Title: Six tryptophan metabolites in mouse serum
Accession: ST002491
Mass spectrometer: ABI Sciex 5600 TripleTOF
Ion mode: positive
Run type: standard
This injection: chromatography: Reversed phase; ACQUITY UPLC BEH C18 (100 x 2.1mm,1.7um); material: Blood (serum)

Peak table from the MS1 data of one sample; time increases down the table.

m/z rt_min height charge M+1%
798.562 14.41 2.7e3 - -
873.538 14.41 2.0e3 - -
313.236 14.41 2.0e3 - -
859.607 14.41 1.7e3 - -
825.576 14.41 1.7e3 - -
877.601 14.41 1.5e3 - -
399.251 14.45 7.6e4 1 20
814.551 14.45 2.4e3 - -
789.551 14.45 1.6e3 - -
893.591 14.45 1.4e3 - -
477.300 14.45 1.4e3 - -
810.531 14.49 1.5e3 - -
403.781 14.53 1.6e3 2 48
767.577 14.61 3.6e3 - -
795.576 14.61 3.3e3 - -
717.528 14.61 1.5e3 - -
469.187 14.65 3.2e3 - -
371.101 14.69 2.8e3 - -
876.548 14.69 2.1e3 1 53
788.556 14.69 2.0e3 - -
821.536 14.69 1.5e3 - -
864.569 14.69 1.4e3 - -
777.583 14.69 1.4e3 - -
855.572 14.77 5.5e3 - -
664.419 14.77 2.1e3 - -
732.608 14.77 2.1e3 - -
841.573 14.77 1.9e3 - -
421.254 14.85 1.4e3 - -
840.573 14.89 3.3e3 - -
662.438 14.93 2.0e3 - -
650.439 14.97 2.1e3 1 36
608.392 14.97 1.6e3 1 45
753.584 14.97 1.4e3 1 62
854.568 15.01 1.0e4 - -
794.573 15.01 5.6e3 - -
776.575 15.01 2.2e3 - -
678.437 15.01 1.9e3 - -
357.302 15.01 1.7e3 - -
742.574 15.05 1.7e3 - -
864.579 15.09 2.2e3 1 41
